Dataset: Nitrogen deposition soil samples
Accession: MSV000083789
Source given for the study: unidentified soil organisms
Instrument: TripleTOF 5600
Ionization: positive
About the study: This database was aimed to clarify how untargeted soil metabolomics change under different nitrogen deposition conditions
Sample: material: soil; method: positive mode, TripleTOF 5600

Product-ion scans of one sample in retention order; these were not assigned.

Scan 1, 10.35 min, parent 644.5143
241.2172   100
644.5143   28
427.3207   18
609.4902   13
626.4976   8
591.5254   8
573.4892   8
413.3505   6
57.0740   4
67.0560   3

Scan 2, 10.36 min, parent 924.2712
355.0715   100
924.2712   90
371.1011   65
429.0890   63
445.1183   31
889.2303   26
341.0135   22
281.0514   17
503.1201   11
519.1410   10

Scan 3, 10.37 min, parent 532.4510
122.0973   100
73.0271   10
100.1090   8
121.0602   4

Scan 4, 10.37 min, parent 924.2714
355.0686   100
371.1019   92
924.2644   84
429.0879   80
341.0177   46
445.1189   45
281.0504   31
889.2316   21
266.9981   18
503.1104   14

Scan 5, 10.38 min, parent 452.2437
80.0497   100
223.1363   15
133.0623   12
217.1066   11
155.0691   10
317.1900   5

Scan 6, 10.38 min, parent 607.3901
495.2621   100
607.3859   90
551.3270   53
439.2018   38
383.1447   22
327.0833   12
551.3610   8
589.4665   5
195.0358   4
196.0351   2

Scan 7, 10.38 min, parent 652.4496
607.3847   100
495.2660   66
617.5040   62
439.2021   33
551.3178   31
617.5405   14
652.4419   12
551.3340   11
383.1406   9
339.2883   7

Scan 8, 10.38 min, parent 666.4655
648.6485   100
666.4583   36
648.6223   28
607.3777   25
495.2650   24
495.2808   16
551.3245   15
383.4063   15
384.4140   14
381.3908   13

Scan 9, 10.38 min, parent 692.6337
411.3604   100
411.3813   50
121.0645   33
692.6328   30
674.6353   25
383.4018   22
657.5120   15
161.0952   12
147.0796   12
80.0490   10

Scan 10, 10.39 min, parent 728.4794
665.6055   100
647.6345   41
384.3307   36
693.6170   32
683.5980   29
122.0963   21
683.6359   13
401.3451   6
401.3617   6
711.6545   6

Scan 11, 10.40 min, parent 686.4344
668.6196   100
387.3448   29
386.3455   27
669.6282   23
80.0506   17
402.3562   17
607.3880   16
385.3309   13
403.3659   12
667.6073   10

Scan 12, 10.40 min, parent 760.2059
665.6006   100
701.6145   69
401.3536   30
384.3267   29
683.6075   25
754.5613   10
754.5258   3
355.0692   3
429.0940   3
371.1129   2
